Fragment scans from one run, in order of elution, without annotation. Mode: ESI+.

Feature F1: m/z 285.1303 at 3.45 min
285.1289:100.0
201.0532:11.2
173.0586:3.3

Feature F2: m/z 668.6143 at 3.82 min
622.0259:100.0
199.1806:29.6
623.0280:15.8
464.2220:12.0
86.0973:12.0
136.0758:10.4
169.1320:9.6
155.0894:9.4
227.1757:9.2
110.0729:8.7
252.1095:6.6
266.1276:6.6
183.1464:6.0
402.7192:4.8
467.2341:4.8
341.2175:4.7
211.1453:4.4
70.0665:4.2

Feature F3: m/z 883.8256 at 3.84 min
572.3296:100.0
280.1653:83.7
862.4796:83.0
589.3218:79.2
205.1176:74.3
211.1430:71.4
199.1812:69.3
729.4037:69.1
540.7968:68.5
227.1753:68.0
183.1487:66.6
197.1282:65.9
572.8322:64.3
230.1126:62.8
365.2054:58.6
448.2320:58.3
169.1322:57.6
426.2339:54.8

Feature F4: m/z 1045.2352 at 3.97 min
372.1525:100.0
243.1077:94.1
485.2346:85.9
785.4466:70.9
426.2338:67.9
862.4799:59.1
572.3325:56.3
782.9099:52.5
784.9414:52.3
701.3802:43.4
701.8779:42.5
644.8391:41.5
598.3190:40.2
572.8314:39.6
197.1290:39.2
280.1637:37.9
783.4091:35.2
645.3387:34.4

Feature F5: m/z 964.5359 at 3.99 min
572.3275:100.0
426.2329:63.9
572.8326:58.4
243.1318:58.2
862.4797:54.8
280.1653:53.3
356.2179:48.0
215.1385:42.0
661.8542:38.2
230.1128:37.2
298.1780:35.0
169.1330:34.4
523.7889:34.3
448.2309:33.5
205.1171:33.2
136.0742:31.5
580.3250:30.7
729.4008:29.9

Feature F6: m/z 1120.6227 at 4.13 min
784.9437:100.0
785.4453:78.1
862.4791:73.9
598.3195:68.3
1120.6254:67.1
426.2346:59.7
572.3311:57.7
199.1796:55.8
895.9955:53.5
757.9213:46.0
896.4970:44.2
227.1747:43.7
814.4606:41.4
711.4059:40.2
485.2361:36.7
415.2554:36.2
243.1085:35.4
814.9653:35.4

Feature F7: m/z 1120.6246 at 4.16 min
784.9417:100.0
199.1802:84.1
426.2355:83.4
895.9915:76.0
598.3184:75.4
862.4809:74.7
572.3299:73.2
485.2356:64.7
227.1742:64.0
341.2164:63.9
243.1094:62.7
785.4414:60.8
711.4026:58.0
298.1786:54.4
1120.6241:54.1
814.4600:49.9
415.2516:49.4
785.9503:48.4

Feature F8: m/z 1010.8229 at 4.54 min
325.1861:100.0
572.3289:99.2
205.1185:79.5
280.1667:74.9
509.3090:73.1
862.4781:73.1
169.1327:65.8
426.2311:65.5
197.1264:63.0
396.2256:59.1
572.8308:54.4
298.1751:49.8
143.1184:44.0
282.1820:43.5
729.4091:40.8
136.0749:40.2
230.1134:36.4
448.2320:36.3

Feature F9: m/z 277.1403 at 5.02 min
201.0452:100.0
219.0565:63.4
173.0507:11.0
202.0482:10.0
220.0626:5.4
277.1422:3.4
171.0335:3.0

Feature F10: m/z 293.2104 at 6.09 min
293.2122:100.0
247.1232:15.3
265.1307:11.1
229.1066:8.0
211.1003:7.4
121.0648:5.9
151.1103:3.4

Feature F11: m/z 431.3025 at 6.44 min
294.1945:100.0
203.1107:69.3
275.1524:59.3
331.1803:58.9
149.0104:52.2
112.0275:51.1
223.0474:50.3
349.1918:49.1
131.0015:39.5
294.6969:32.8
257.1411:25.1
167.0213:16.8
276.1575:16.2
183.1740:16.1
239.1321:16.0
293.1625:11.0
257.2094:10.5
295.1963:10.5

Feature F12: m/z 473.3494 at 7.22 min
322.2258:100.0
217.1275:57.2
303.1840:47.5
359.2097:43.4
223.0487:43.1
322.7277:37.3
285.1729:29.7
112.0271:29.2
131.0005:24.5
149.0110:18.2
377.2230:15.8
226.1313:12.3
267.1638:12.1
323.2274:11.4
360.2144:9.6
285.2390:8.5
121.0336:6.8
167.0207:6.1

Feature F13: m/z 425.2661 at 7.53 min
425.2653:100.0
131.0009:13.5
365.1052:10.0
149.0108:7.1
367.1887:5.6
365.1947:5.0

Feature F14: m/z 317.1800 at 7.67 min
317.1790:100.0
110.9760:8.1
146.9925:7.7
245.1045:5.9
97.9685:5.2

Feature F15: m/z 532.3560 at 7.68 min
375.1685:100.0
431.2306:57.3
487.2951:33.7
323.1931:25.0
376.1707:23.8
319.1086:21.4
320.1169:20.7
395.3494:15.0
432.2389:13.7

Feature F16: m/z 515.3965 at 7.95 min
350.2579:100.0
231.1428:52.4
350.7597:47.2
387.2421:31.7
331.2162:30.7
223.0466:22.5
313.2051:22.3
112.0273:16.4
351.2600:11.5
405.2499:10.7
131.0012:10.2
149.0105:10.1
388.2465:8.4
295.1919:8.0
313.2749:8.0
240.1472:5.7
332.2216:5.0
167.0245:4.7

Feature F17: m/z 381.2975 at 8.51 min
381.2977:100.0
189.0042:15.4
130.9971:8.7
185.0101:8.3
174.9891:8.3
203.0181:8.1
199.0255:7.9
191.0020:7.5
142.9952:5.1
147.0102:4.6
140.9901:4.5
198.9932:4.2
241.0682:4.1
170.9946:3.9
184.9880:3.6
201.0153:3.5
213.0140:3.5

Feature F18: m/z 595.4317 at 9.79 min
595.4315:100.0
315.1938:33.6
317.2030:17.2
318.2117:6.7
316.1905:4.6

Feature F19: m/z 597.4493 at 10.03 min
597.4486:100.0
317.2084:46.2
318.2122:11.1
497.3643:1.9
319.2206:1.9
498.3596:1.4

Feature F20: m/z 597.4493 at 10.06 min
597.4513:100.0
317.2085:48.7
318.2130:12.5
264.2704:4.3
595.3922:3.9
497.3643:2.7
319.2141:2.6
282.2778:2.2

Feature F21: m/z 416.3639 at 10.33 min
151.0746:100.0
150.0651:29.3
416.3623:26.5
191.1048:24.6
152.0811:17.9
177.0901:8.4
135.0822:8.0
205.1173:6.5
153.0532:5.5

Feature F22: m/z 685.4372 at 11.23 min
685.4369:100.0

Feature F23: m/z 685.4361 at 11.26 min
685.4363:100.0
671.1221:1.4

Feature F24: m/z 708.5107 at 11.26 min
607.3887:100.0
663.4554:74.9
551.3291:57.5
664.4608:44.5
495.2644:42.4
552.3322:27.8
608.3964:24.3
496.2681:14.9
665.4583:12.6
609.3900:8.1
553.3278:7.7
607.3126:6.2
439.2074:5.3

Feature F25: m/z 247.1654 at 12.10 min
124.0862:100.0
148.0849:27.2
165.1112:11.7
125.0907:10.6
107.0649:3.9

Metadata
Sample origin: Homo sapiens
Instrument: maXis
Preparation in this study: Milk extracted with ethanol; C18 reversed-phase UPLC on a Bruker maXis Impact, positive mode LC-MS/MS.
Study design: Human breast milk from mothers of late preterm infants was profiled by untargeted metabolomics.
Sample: clinical group: healthy; material: breast milk; extract: ethanol; method: C18 RP-UPLC, positive mode, Bruker maXis Impact
